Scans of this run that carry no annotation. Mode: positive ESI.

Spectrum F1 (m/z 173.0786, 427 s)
80.0487:10 86.0945:8 99.0840:11 114.0908:8 116.1088:9 120.9700:9 125.9658:10 145.0925:9 148.9278:9 155.1425:9 173.0794:100

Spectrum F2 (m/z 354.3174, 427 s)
75.0261:21 77.0047:25 95.0143:48 101.0432:28 113.0770:35 115.0561:29 125.1332:42 128.0940:34 131.0906:65 163.0306:18 163.1119:28 181.1923:32 240.2299:23 242.9996:24 295.2857:17 313.2966:49 314.2934:21 326.8391:36 331.3044:100 332.3093:25 335.7690:20 349.3189:12 350.9600:23

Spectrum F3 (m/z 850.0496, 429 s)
243.9399:3 245.9380:8 246.9198:4 247.9361:3 543.9659:3 675.9857:4 807.9975:100 809.0033:17 809.9970:3 850.0450:11

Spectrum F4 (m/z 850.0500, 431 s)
185.9496:4 212.9167:3 227.9291:3 233.1757:4 245.9383:10 246.9224:5 248.9142:5 563.9682:3 675.9819:4 807.9977:100 809.0064:15 850.0524:10

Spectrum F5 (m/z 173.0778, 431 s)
87.0335:10 126.9697:10 130.0582:11 136.9643:10 143.9731:10 173.0771:100

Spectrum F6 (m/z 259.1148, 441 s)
85.0992:3 86.0591:5 132.0693:10 143.9527:6 205.1182:5 240.2314:10 257.2613:6 257.3045:4 259.1165:100

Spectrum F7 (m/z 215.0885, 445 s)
95.0888:3 96.1161:3 109.0962:3 132.0816:5 215.0886:100

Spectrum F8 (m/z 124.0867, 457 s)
83.0571:5 124.0872:100

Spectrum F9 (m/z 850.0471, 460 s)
99.0805:4 115.0768:3 117.0897:5 175.1355:5 183.9536:4 212.9135:5 227.9283:7 228.9109:3 243.9386:4 245.9370:11 246.9249:4 299.9287:5 337.9409:3 431.9420:3 451.9470:4 543.9644:8 563.9664:6 655.9793:4 675.9791:17 676.9860:3 693.9919:4 808.0012:100 809.0040:19 850.0499:8

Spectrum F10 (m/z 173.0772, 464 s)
87.0450:10 122.9755:11 141.0727:9 149.9482:7 157.1233:9 173.0778:100

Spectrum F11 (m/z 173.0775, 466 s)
83.0502:14 100.0777:12 110.9551:8 125.9603:12 137.1314:13 149.9686:15 167.9751:15 173.0779:100

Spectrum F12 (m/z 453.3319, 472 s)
83.0853:7 87.0434:3 93.0677:8 97.0989:5 121.0986:10 165.1287:6 169.1674:7 184.1323:22 187.0384:100 188.0392:21 198.1951:3 206.0535:5 268.3113:13 281.2877:7 369.7060:6 413.2631:5 434.2960:7 436.4202:20 437.4324:19 451.2940:5 453.3278:53

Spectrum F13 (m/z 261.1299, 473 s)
145.0045:10 165.1606:9 208.8951:8 213.7963:11 261.1294:100

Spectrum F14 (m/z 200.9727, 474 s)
156.9856:84 166.1322:59 177.9590:100 200.9732:100

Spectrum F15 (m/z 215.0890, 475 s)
83.0151:4 143.9817:5 154.1161:3 180.1402:2 199.1454:2 215.0882:100

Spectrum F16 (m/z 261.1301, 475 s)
80.9494:9 161.1349:6 177.1436:5 204.8782:4 243.2266:5 245.1643:5 259.1226:9 261.1311:100

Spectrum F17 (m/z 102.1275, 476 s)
101.0597:10 102.0566:4 102.0885:12 102.1274:100

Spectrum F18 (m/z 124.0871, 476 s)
82.0666:3 84.0561:2 95.0821:1 124.0867:100

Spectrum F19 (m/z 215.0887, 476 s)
154.1233:2 155.9686:3 178.0870:2 179.1405:2 215.0887:100

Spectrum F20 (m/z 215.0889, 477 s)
111.1189:4 115.1109:4 130.0624:4 145.0756:4 148.0853:4 169.1568:2 179.1547:6 197.1455:3 213.0965:2 215.0881:100

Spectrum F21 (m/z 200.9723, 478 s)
87.0847:29 95.0881:44 114.9734:32 118.0881:28 133.9623:23 141.0874:15 146.9753:12 152.9593:10 155.9765:90 156.9827:52 158.0767:25 158.1554:33 159.9478:29 169.9391:26 174.0887:40 182.9591:100 200.9705:44

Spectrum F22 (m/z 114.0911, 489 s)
86.0582:12 114.0905:100

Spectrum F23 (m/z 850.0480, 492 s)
108.0858:3 117.0903:5 245.9386:5 675.9761:7 808.0011:100 809.0038:20 850.0479:11

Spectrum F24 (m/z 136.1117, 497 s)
91.0554:92 95.0476:11 126.9494:5 127.9756:9 136.1137:100

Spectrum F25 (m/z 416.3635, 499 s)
80.0569:7 103.0523:7 107.0836:8 113.1294:7 119.0844:11 122.0737:6 123.0782:6 134.0898:6 149.0943:6 151.0757:100 152.0807:17 160.1190:6 161.1318:7 177.0915:10 189.0882:9 191.1066:12 191.1527:8 205.1228:13 219.1440:7 233.2330:7 282.1354:7 288.9828:10 309.2721:5 331.2781:7 372.2457:10 410.7985:5 414.3429:10 416.3650:95

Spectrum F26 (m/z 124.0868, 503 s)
107.0591:1 124.0866:100

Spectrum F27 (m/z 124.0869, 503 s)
107.0548:1 124.0864:100

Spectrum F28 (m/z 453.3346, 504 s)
109.1015:10 111.0478:11 131.0896:11 141.1600:9 171.1149:7 175.9937:14 187.0347:100 188.0305:10 188.0466:12 205.0407:4 269.3065:7 271.2704:10 271.3183:16 278.2951:16 281.2993:5 282.2778:8 434.3985:8 436.4171:16 437.4340:10 438.3477:3 451.2079:7 453.3282:64

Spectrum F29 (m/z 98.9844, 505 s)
80.9716:17 98.9848:100

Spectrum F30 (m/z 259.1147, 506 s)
125.1293:14 160.0848:9 175.1514:10 214.9980:15 217.0876:10 240.1604:19 257.1985:11 259.1154:100

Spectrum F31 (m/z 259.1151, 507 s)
95.0841:5 133.0963:5 176.0929:4 216.1394:5 241.2010:5 257.0493:5 257.1452:4 257.2563:7 257.3184:5 259.1141:100

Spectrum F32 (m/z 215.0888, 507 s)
85.0652:11 95.0866:5 121.0298:11 154.1209:13 161.1336:11 169.1250:10 173.0608:10 179.1360:10 184.0639:4 215.0892:100

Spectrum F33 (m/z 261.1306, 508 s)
178.1015:10 205.0774:7 259.1127:3 261.1302:100

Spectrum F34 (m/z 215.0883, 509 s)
119.0825:5 130.0604:6 161.1286:7 170.1521:6 215.0885:100

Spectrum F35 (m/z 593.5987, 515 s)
249.0713:3 299.0623:3 309.3270:11 310.3107:100 311.3146:29 312.3158:3 327.3393:34 328.3396:7 591.5501:4 591.6269:4 593.6014:45

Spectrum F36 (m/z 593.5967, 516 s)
87.0432:3 309.3215:22 310.3116:100 311.3144:31 327.3357:24 328.3380:5 591.6174:3 593.5989:42

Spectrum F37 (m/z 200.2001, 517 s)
85.0274:18 88.0758:13 96.0867:6 107.0874:13 132.9562:13 137.9639:12 156.9821:11 158.9576:14 176.0124:12 177.9583:20 200.2029:100

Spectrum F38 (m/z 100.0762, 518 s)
83.0860:6 100.0755:100

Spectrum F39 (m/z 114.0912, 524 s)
113.0541:19 114.0905:100

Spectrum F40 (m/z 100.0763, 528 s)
83.0849:8 100.0761:100

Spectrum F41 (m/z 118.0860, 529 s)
117.1137:17 118.0865:100 118.1217:17

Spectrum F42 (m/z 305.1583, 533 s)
121.0268:10 147.1181:15 177.0959:14 259.1693:12 263.1397:8 285.2970:17 303.1379:60 303.1897:6 305.1568:100

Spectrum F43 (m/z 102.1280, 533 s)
101.0718:29 102.0905:8 102.1292:100

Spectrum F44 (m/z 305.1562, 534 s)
95.0866:7 101.0591:4 199.1713:6 201.1650:3 243.1991:4 256.1611:7 303.1455:18 305.1561:100

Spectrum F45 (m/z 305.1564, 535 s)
99.0744:7 220.0547:9 247.1673:3 268.1531:8 303.1433:16 305.1570:100

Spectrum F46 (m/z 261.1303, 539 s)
87.0463:7 135.1155:8 190.1284:3 201.1292:6 242.1358:5 261.1298:100

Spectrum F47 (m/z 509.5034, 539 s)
125.1335:5 135.0813:6 219.1328:5 226.2184:6 232.9394:6 237.1301:11 243.2467:5 253.2644:25 254.2457:83 255.2494:35 260.2682:5 271.2757:37 272.2770:19 281.2959:18 282.2803:83 283.1551:5 283.2804:26 299.3056:53 300.3077:9 310.3057:10 321.2253:5 327.3423:9 328.1227:6 395.3741:5 460.2790:5 489.4172:5 507.4798:7 509.5058:100

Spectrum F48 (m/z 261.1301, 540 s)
178.1075:7 259.1154:11 261.1320:100

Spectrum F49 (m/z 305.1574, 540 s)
87.0437:8 171.1737:5 189.1685:9 190.1646:8 199.1737:18 217.1001:5 303.1433:28 305.1553:100

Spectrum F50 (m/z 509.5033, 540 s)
82.0637:4 89.0584:4 96.0875:3 183.1964:3 225.2349:8 226.2161:10 239.1455:3 240.2622:3 243.2444:6 253.2626:20 254.2479:92 255.2497:17 256.2649:6 271.2760:40 272.2787:6 281.2916:12 282.2244:4 282.2809:100 283.2851:16 299.3078:37 300.3104:9 310.3100:7 314.2387:5 327.3385:7 389.1990:4 491.4825:4 507.3416:3 509.5043:59

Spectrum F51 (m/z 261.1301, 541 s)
120.0626:4 135.1197:5 151.1089:3 200.1964:4 211.1190:4 235.0427:4 259.1075:9 261.1306:100

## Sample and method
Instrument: maXis
Method: RP C18 LC-MS/MS positive, maXis qTOF
Run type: blank
Data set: AMG 500 antibiotics 09222016
